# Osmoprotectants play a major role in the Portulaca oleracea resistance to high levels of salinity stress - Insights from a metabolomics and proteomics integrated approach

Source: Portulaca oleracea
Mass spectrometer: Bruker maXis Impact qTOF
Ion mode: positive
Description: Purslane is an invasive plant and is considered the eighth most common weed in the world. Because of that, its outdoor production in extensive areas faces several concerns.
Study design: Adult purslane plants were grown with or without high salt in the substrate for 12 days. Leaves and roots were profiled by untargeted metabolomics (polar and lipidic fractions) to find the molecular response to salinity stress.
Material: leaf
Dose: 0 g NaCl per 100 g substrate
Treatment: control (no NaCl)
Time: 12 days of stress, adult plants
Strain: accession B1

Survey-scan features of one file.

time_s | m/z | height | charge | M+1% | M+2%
538 | 231.0 | 2.3e3 | - | - | -
539 | 127.0 | 2.1e3 | - | - | -
539 | 319.1 | 1.4e3 | - | - | -
539 | 249.1 | 2.5e3 | - | - | -
540 | 695.3 | 1.9e3 | - | - | -
541 | 342.2 | 1.2e3 | - | - | -
542 | 105.0 | 1.8e3 | - | - | -
545 | 97.0 | 1.4e3 | - | - | -
545 | 96.5 | 1.6e3 | - | - | -
545 | 448.2 | 2.0e3 | - | - | -
546 | 453.2 | 2.2e3 | - | - | -
547 | 177.1 | 1.5e3 | - | - | -
548 | 339.2 | 1.5e3 | - | - | -
549 | 321.2 | 2.4e3 | - | - | -
550 | 378.2 | 2.0e3 | - | - | -
550 | 526.2 | 1.2e3 | - | - | -
550 | 274.2 | 2.8e3 | - | - | -
552 | 693.3 | 2.5e3 | - | - | -
552 | 251.1 | 1.7e3 | - | - | -
553 | 324.2 | 1.8e3 | - | - | -
555 | 105.0 | 1.4e3 | - | - | -
555 | 538.2 | 2.4e3 | - | - | -
556 | 209.2 | 1.4e3 | - | - | -
557 | 526.2 | 2.4e3 | - | - | -
557 | 97.0 | 1.4e3 | - | - | -
558 | 393.1 | 2.4e3 | - | - | -
558 | 231.0 | 1.6e3 | - | - | -
559 | 746.3 | 2.3e3 | - | - | -
559 | 149.0 | 1.8e3 | - | - | -
560 | 119.1 | 1.9e3 | - | - | -
563 | 371.1 | 2.8e3 | - | - | -
563 | 249.1 | 2.0e3 | - | - | -
563 | 677.3 | 1.2e3 | - | - | -
565 | 142.0 | 1.5e3 | - | - | -
565 | 746.3 | 1.6e3 | - | - | -
568 | 97.0 | 1.5e3 | - | - | -
568 | 203.0 | 1.1e3 | - | - | -
569 | 142.0 | 1.5e3 | - | - | -
573 | 235.1 | 1.8e3 | - | - | -
573 | 450.2 | 2.3e3 | - | - | -
573 | 486.1 | 1.6e3 | - | - | -
577 | 748.3 | 2.4e3 | - | - | -
577 | 186.0 | 1.4e3 | - | - | -
578 | 225.1 | 1.7e3 | - | - | -
578 | 203.0 | 1.2e3 | - | - | -
580 | 552.2 | 2.9e3 | - | - | -
580 | 746.3 | 1.8e3 | - | - | -
581 | 97.0 | 1.5e3 | - | - | -
581 | 108.5 | 1.3e3 | - | - | -
582 | 324.2 | 1.8e3 | - | - | -
583 | 149.0 | 2.2e3 | - | - | -
585 | 693.3 | 1.8e3 | - | - | -
586 | 538.2 | 1.8e3 | - | - | -
587 | 119.1 | 1.7e3 | - | - | -
587 | 142.0 | 1.4e3 | - | - | -
590 | 249.1 | 1.5e3 | - | - | -
590 | 527.2 | 1.8e3 | - | - | -
590 | 383.2 | 1.7e3 | - | - | -
591 | 522.3 | 2.8e3 | - | - | -
591 | 239.2 | 1.9e3 | - | - | -
591 | 153.1 | 1.4e3 | - | - | -
592 | 419.2 | 1.7e3 | - | - | -
593 | 442.3 | 1.3e3 | - | - | -
594 | 97.0 | 2.1e3 | - | - | -
594 | 342.2 | 1.5e3 | - | - | -
594 | 98.5 | 1.5e3 | - | - | -
596 | 96.5 | 1.3e3 | - | - | -
596 | 142.0 | 1.3e3 | - | - | -
597 | 186.0 | 1.2e3 | - | - | -
598 | 105.0 | 1.9e3 | - | - | -
600 | 119.1 | 1.6e3 | - | - | -
600 | 132.1 | 1.7e3 | - | - | -
601 | 203.0 | 1.6e3 | - | - | -
601 | 378.2 | 1.5e3 | - | - | -
603 | 225.1 | 1.4e3 | - | - | -
604 | 474.2 | 1.6e3 | - | - | -
604 | 96.5 | 1.1e3 | - | - | -
604 | 119.1 | 1.9e3 | - | - | -
606 | 725.3 | 1.5e3 | - | - | -
607 | 362.2 | 1.5e3 | - | - | -
608 | 149.0 | 1.9e3 | - | - | -
608 | 203.0 | 1.5e3 | - | - | -
609 | 225.1 | 1.7e3 | - | - | -
609 | 538.2 | 1.4e3 | - | - | -
613 | 430.2 | 2.0e3 | - | - | -
614 | 108.5 | 1.5e3 | - | - | -
615 | 149.0 | 1.9e3 | - | - | -
617 | 105.0 | 1.7e3 | - | - | -
617 | 563.2 | 2.9e3 | - | - | -
617 | 585.2 | 2.1e3 | - | - | -
618 | 98.5 | 2.0e3 | - | - | -
621 | 99.5 | 1.3e3 | - | - | -
624 | 108.5 | 2.1e3 | - | - | -
624 | 119.1 | 2.0e3 | - | - | -
624 | 96.5 | 1.6e3 | - | - | -
626 | 186.0 | 1.4e3 | - | - | -
630 | 105.0 | 1.8e3 | - | - | -
634 | 541.2 | 2.3e3 | - | - | -
635 | 542.2 | 1.9e3 | - | - | -
635 | 108.5 | 1.4e3 | - | - | -
638 | 580.2 | 1.6e3 | - | - | -
640 | 105.0 | 2.3e3 | - | - | -
641 | 96.5 | 2.2e3 | - | - | -
643 | 99.5 | 1.5e3 | - | - | -
644 | 225.1 | 1.6e3 | - | - | -
651 | 119.1 | 2.0e3 | - | - | -
652 | 160.0 | 1.6e3 | - | - | -
654 | 99.5 | 1.7e3 | - | - | -
654 | 186.0 | 1.8e3 | - | - | -
654 | 105.0 | 1.8e3 | - | - | -
655 | 114.0 | 1.7e3 | - | - | -
655 | 88.0 | 1.5e3 | - | - | -
658 | 574.3 | 2.0e3 | - | - | -
659 | 177.0 | 2.1e3 | - | - | -
659 | 577.2 | 2.1e3 | - | - | -
659 | 203.0 | 2.0e3 | - | - | -
660 | 339.1 | 2.7e3 | - | - | -
662 | 99.5 | 1.5e3 | - | - | -
662 | 225.1 | 1.3e3 | - | - | -
664 | 119.1 | 1.5e3 | - | - | -
666 | 396.2 | 1.9e3 | - | - | -
666 | 88.0 | 1.5e3 | - | - | -
667 | 231.0 | 1.5e3 | - | - | -
667 | 401.2 | 1.6e3 | - | - | -
668 | 114.0 | 1.6e3 | - | - | -
669 | 160.0 | 1.4e3 | - | - | -
669 | 469.2 | 1.6e3 | - | - | -
671 | 99.5 | 1.7e3 | - | - | -
673 | 218.0 | 1.4e3 | - | - | -
675 | 105.0 | 1.8e3 | - | - | -
675 | 225.1 | 1.4e3 | - | - | -
675 | 154.2 | 1.7e3 | - | - | -
676 | 492.2 | 1.4e3 | - | - | -
676 | 394.2 | 1.2e3 | - | - | -
676 | 249.1 | 2.8e3 | - | - | -
676 | 441.2 | 2.4e3 | - | - | -
676 | 231.0 | 1.7e3 | - | - | -
676 | 320.0 | 1.5e3 | - | - | -
677 | 399.1 | 1.1e3 | - | - | -
677 | 594.3 | 1.6e3 | - | - | -
678 | 160.0 | 1.4e3 | - | - | -
680 | 149.0 | 1.9e3 | - | - | -
683 | 173.2 | 2.5e3 | - | - | -
683 | 105.0 | 1.9e3 | - | - | -
684 | 106.0 | 1.8e3 | - | - | -
685 | 98.0 | 1.4e3 | - | - | -
686 | 103.1 | 1.8e3 | - | - | -
687 | 225.1 | 1.3e3 | - | - | -
687 | 304.2 | 1.2e3 | - | - | -
688 | 276.2 | 2.3e3 | - | - | -
690 | 88.0 | 1.8e3 | - | - | -
690 | 96.5 | 1.7e3 | - | - | -
690 | 106.0 | 1.3e3 | - | - | -
695 | 106.0 | 1.2e3 | - | - | -
696 | 218.0 | 1.5e3 | - | - | -
698 | 149.0 | 1.2e3 | - | - | -
699 | 88.0 | 2.1e3 | - | - | -
700 | 98.0 | 1.6e3 | - | - | -
700 | 119.1 | 1.6e3 | - | - | -
702 | 105.0 | 1.9e3 | - | - | -
703 | 225.1 | 1.5e3 | - | - | -
703 | 218.0 | 1.3e3 | - | - | -
703 | 106.0 | 1.7e3 | - | - | -
703 | 149.0 | 1.3e3 | - | - | -
705 | 103.1 | 1.8e3 | - | - | -
707 | 98.0 | 1.6e3 | - | - | -
708 | 149.0 | 2.0e3 | - | - | -
711 | 201.0 | 1.2e3 | - | - | -
712 | 225.1 | 1.7e3 | - | - | -
712 | 98.0 | 1.5e3 | - | - | -
715 | 132.0 | 1.1e3 | - | - | -
715 | 106.0 | 1.1e3 | - | - | -
717 | 203.0 | 2.3e3 | - | - | -
719 | 186.0 | 2.4e3 | - | - | -
720 | 119.1 | 1.7e3 | - | - | -
722 | 109.5 | 1.4e3 | - | - | -
723 | 103.1 | 1.4e3 | - | - | -
723 | 119.1 | 1.3e3 | - | - | -
723 | 149.0 | 1.8e3 | - | - | -
724 | 105.0 | 2.5e3 | - | - | -
725 | 114.0 | 2.2e3 | - | - | -
727 | 177.0 | 1.3e3 | - | - | -
727 | 119.1 | 1.9e3 | - | - | -
728 | 103.1 | 1.5e3 | - | - | -
729 | 132.0 | 1.4e3 | - | - | -
730 | 218.0 | 1.7e3 | - | - | -
734 | 109.5 | 1.5e3 | - | - | -
734 | 132.0 | 1.3e3 | - | - | -
735 | 102.1 | 1.4e3 | - | - | -
736 | 159.0 | 1.7e3 | - | - | -
737 | 119.1 | 2.0e3 | - | - | -
740 | 103.1 | 1.7e3 | - | - | -
741 | 119.1 | 1.6e3 | - | - | -
742 | 469.2 | 1.4e3 | - | - | -
742 | 203.2 | 1.5e3 | - | - | -
743 | 109.5 | 1.6e3 | - | - | -
744 | 102.1 | 1.2e3 | - | - | -
745 | 201.0 | 1.2e3 | - | - | -
746 | 159.0 | 1.6e3 | - | - | -
749 | 149.0 | 2.3e3 | - | - | -
751 | 218.0 | 1.4e3 | - | - | -
752 | 105.0 | 2.1e3 | - | - | -
753 | 103.1 | 1.5e3 | - | - | -
753 | 343.3 | 2.2e3 | - | - | -
754 | 240.2 | 2.1e3 | - | - | -
754 | 132.0 | 1.4e3 | - | - | -
755 | 266.2 | 1.2e3 | - | - | -
756 | 175.1 | 2.9e3 | - | - | -
757 | 229.2 | 1.6e3 | - | - | -
757 | 132.0 | 1.5e3 | - | - | -
758 | 89.0 | 2.0e3 | - | - | -
758 | 119.1 | 1.7e3 | - | - | -
763 | 89.0 | 1.5e3 | - | - | -
764 | 225.1 | 1.8e3 | - | - | -
765 | 149.0 | 1.1e3 | - | - | -
766 | 103.1 | 1.7e3 | - | - | -
766 | 132.0 | 1.5e3 | - | - | -
767 | 107.0 | 1.3e3 | - | - | -
769 | 105.0 | 2.2e3 | - | - | -
769 | 149.0 | 1.5e3 | - | - | -
770 | 103.1 | 1.6e3 | - | - | -
770 | 218.0 | 1.4e3 | - | - | -
772 | 119.1 | 1.3e3 | - | - | -
774 | 254.2 | 2.9e3 | - | - | -
775 | 194.1 | 2.7e3 | - | - | -
781 | 132.0 | 1.5e3 | - | - | -
782 | 160.0 | 2.2e3 | - | - | -
784 | 149.0 | 1.6e3 | - | - | -
785 | 158.2 | 1.8e3 | - | - | -
787 | 144.0 | 1.3e3 | - | - | -
789 | 103.1 | 1.3e3 | - | - | -
790 | 107.0 | 1.7e3 | - | - | -
791 | 132.0 | 1.5e3 | - | - | -
791 | 225.1 | 1.4e3 | - | - | -
793 | 226.2 | 1.6e3 | - | - | -
794 | 111.0 | 1.6e3 | - | - | -
794 | 394.1 | 2.1e3 | - | - | -
794 | 264.0 | 1.7e3 | - | - | -
794 | 482.1 | 1.5e3 | - | - | -
795 | 323.1 | 2.6e3 | - | - | -
795 | 345.1 | 2.3e3 | - | - | -
796 | 105.0 | 2.1e3 | - | - | -
797 | 100.1 | 1.8e3 | - | - | -
797 | 287.1 | 1.5e3 | - | - | -
799 | 149.0 | 1.6e3 | - | - | -
800 | 225.1 | 1.5e3 | - | - | -
801 | 144.0 | 1.2e3 | - | - | -
802 | 105.0 | 1.9e3 | - | - | -
803 | 158.2 | 1.5e3 | - | - | -
803 | 261.9 | 1.3e3 | - | - | -
804 | 186.0 | 1.9e3 | - | - | -
805 | 96.5 | 2.4e3 | - | - | -
805 | 132.0 | 1.2e3 | - | - | -
808 | 371.3 | 2.3e3 | - | - | -
808 | 160.0 | 1.8e3 | - | - | -
808 | 102.1 | 2.1e3 | - | - | -
808 | 149.0 | 1.8e3 | - | - | -
809 | 179.1 | 1.6e3 | - | - | -
809 | 194.1 | 2.6e3 | - | - | -
809 | 162.0 | 1.5e3 | - | - | -
812 | 203.0 | 1.3e3 | - | - | -
812 | 158.2 | 1.7e3 | - | - | -
812 | 233.9 | 1.3e3 | - | - | -
812 | 144.0 | 1.6e3 | - | - | -
812 | 95.5 | 1.3e3 | - | - | -
813 | 243.9 | 1.7e3 | - | - | -
813 | 132.0 | 1.5e3 | - | - | -
815 | 304.3 | 2.3e3 | - | - | -
815 | 338.3 | 1.7e3 | - | - | -
816 | 282.0 | 1.6e3 | - | - | -
816 | 538.0 | 1.8e3 | - | - | -
816 | 396.1 | 1.2e3 | - | - | -
817 | 345.1 | 2.2e3 | - | - | -
817 | 264.0 | 2.0e3 | - | - | -
817 | 394.1 | 2.7e3 | - | - | -
817 | 323.1 | 2.1e3 | - | - | -
820 | 256.3 | 1.3e3 | - | - | -
823 | 162.0 | 1.5e3 | - | - | -
823 | 133.9 | 1.2e3 | - | - | -
824 | 158.2 | 1.4e3 | - | - | -
824 | 95.5 | 1.3e3 | - | - | -
824 | 225.1 | 1.6e3 | - | - | -
825 | 105.0 | 2.0e3 | - | - | -
825 | 132.0 | 1.6e3 | - | - | -
825 | 338.3 | 2.4e3 | - | - | -
829 | 117.0 | 1.3e3 | - | - | -
832 | 209.2 | 1.9e3 | - | - | -
833 | 263.9 | 1.3e3 | - | - | -
835 | 284.9 | 1.2e3 | - | - | -
835 | 105.0 | 1.1e3 | - | - | -
836 | 114.0 | 1.4e3 | - | - | -
836 | 201.0 | 1.2e3 | - | - | -
837 | 215.9 | 1.4e3 | - | - | -
837 | 225.1 | 1.3e3 | - | - | -
838 | 453.2 | 2.1e3 | - | - | -
838 | 109.0 | 1.2e3 | - | - | -
839 | 142.0 | 1.4e3 | - | - | -
840 | 86.5 | 1.6e3 | - | - | -
840 | 117.0 | 1.5e3 | - | - | -
840 | 195.1 | 2.2e3 | - | - | -
840 | 124.1 | 1.4e3 | - | - | -
841 | 99.0 | 1.5e3 | - | - | -
841 | 117.5 | 1.6e3 | - | - | -
842 | 96.5 | 1.5e3 | - | - | -
842 | 225.1 | 1.3e3 | - | - | -
842 | 112.0 | 1.3e3 | - | - | -
845 | 133.9 | 1.7e3 | - | - | -
846 | 284.9 | 1.8e3 | - | - | -
846 | 162.0 | 2.1e3 | - | - | -
847 | 185.0 | 1.6e3 | - | - | -
847 | 201.0 | 1.3e3 | - | - | -
847 | 256.9 | 2.2e3 | - | - | -
847 | 245.9 | 1.4e3 | - | - | -
847 | 263.9 | 1.9e3 | - | - | -
848 | 233.9 | 2.4e3 | - | - | -
848 | 99.0 | 1.3e3 | - | - | -
849 | 86.5 | 1.5e3 | - | - | -
850 | 100.0 | 1.2e3 | - | - | -
851 | 540.0 | 2.4e3 | - | - | -
851 | 436.1 | 2.2e3 | - | - | -
851 | 113.1 | 1.9e3 | - | - | -
851 | 367.1 | 1.4e3 | - | - | -
852 | 395.1 | 2.0e3 | - | - | -
852 | 149.0 | 1.5e3 | - | - | -
852 | 124.1 | 1.2e3 | - | - | -
852 | 481.1 | 2.5e3 | - | - | -
852 | 326.0 | 2.3e3 | - | - | -
852 | 744.2 | 1.8e3 | - | - | -
852 | 463.1 | 2.2e3 | - | - | -
852 | 721.2 | 2.2e3 | - | - | -
852 | 331.0 | 1.6e3 | - | - | -
852 | 657.2 | 1.3e3 | - | - | -
853 | 361.1 | 2.4e3 | - | - | -
853 | 340.2 | 2.0e3 | - | - | -
853 | 458.1 | 1.8e3 | - | - | -
853 | 667.3 | 1.6e3 | - | - | -
853 | 801.1 | 1.6e3 | - | - | -
853 | 607.1 | 1.3e3 | - | - | -
853 | 742.2 | 2.4e3 | - | - | -
853 | 349.0 | 1.6e3 | - | - | -
853 | 141.1 | 1.6e3 | - | - | -
853 | 134.0 | 1.3e3 | - | - | -
853 | 376.1 | 2.5e3 | - | - | -
853 | 397.1 | 1.6e3 | - | - | -
854 | 241.1 | 1.6e3 | - | - | -
854 | 355.3 | 1.7e3 | - | - | -
855 | 359.2 | 2.5e3 | - | - | -
856 | 112.0 | 1.2e3 | - | - | -
857 | 399.4 | 1.8e3 | - | - | -
857 | 194.1 | 2.8e3 | - | - | -
858 | 139.0 | 1.8e3 | - | - | -
858 | 97.5 | 1.4e3 | - | - | -
858 | 120.0 | 1.2e3 | - | - | -
859 | 149.0 | 1.3e3 | - | - | -
860 | 201.0 | 1.2e3 | - | - | -
860 | 112.0 | 2.0e3 | - | - | -
861 | 86.5 | 1.6e3 | - | - | -
861 | 200.2 | 2.5e3 | - | - | -
861 | 235.9 | 1.6e3 | - | - | -
861 | 134.0 | 1.6e3 | - | - | -
862 | 117.5 | 1.5e3 | - | - | -
862 | 158.2 | 2.0e3 | - | - | -
863 | 121.1 | 2.6e3 | - | - | -
863 | 280.3 | 2.1e3 | - | - | -
863 | 110.5 | 1.3e3 | - | - | -
863 | 97.5 | 1.7e3 | - | - | -
863 | 479.2 | 1.5e3 | - | - | -
863 | 149.0 | 2.1e3 | - | - | -
864 | 117.0 | 1.9e3 | - | - | -
864 | 100.0 | 1.5e3 | - | - | -
864 | 79.0 | 1.3e3 | - | - | -
865 | 452.2 | 1.3e3 | - | - | -
866 | 235.9 | 1.8e3 | - | - | -
866 | 146.0 | 1.7e3 | - | - | -
866 | 282.3 | 1.5e3 | - | - | -
866 | 258.9 | 1.3e3 | - | - | -
866 | 149.0 | 1.6e3 | - | - | -
866 | 101.1 | 1.4e3 | - | - | -
867 | 134.0 | 1.6e3 | - | - | -
867 | 201.0 | 1.8e3 | - | - | -
867 | 139.0 | 1.4e3 | - | - | -
867 | 112.0 | 1.2e3 | - | - | -
868 | 273.1 | 1.4e3 | - | - | -
868 | 453.2 | 1.8e3 | - | - | -
868 | 79.0 | 1.7e3 | - | - | -
869 | 164.0 | 1.3e3 | - | - | -
869 | 86.5 | 1.2e3 | - | - | -
869 | 262.9 | 1.4e3 | - | - | -
870 | 556.4 | 1.8e3 | - | - | -
870 | 443.2 | 2.6e3 | - | - | -
871 | 146.0 | 1.4e3 | - | - | -
871 | 327.1 | 2.3e3 | - | - | -
871 | 117.5 | 1.2e3 | - | - | -
873 | 479.2 | 2.1e3 | - | - | -
874 | 258.9 | 1.3e3 | - | - | -
874 | 279.9 | 1.1e3 | - | - | -
875 | 149.0 | 1.6e3 | - | - | -
875 | 86.5 | 1.4e3 | - | - | -
875 | 97.5 | 1.7e3 | - | - | -
877 | 134.0 | 1.7e3 | - | - | -
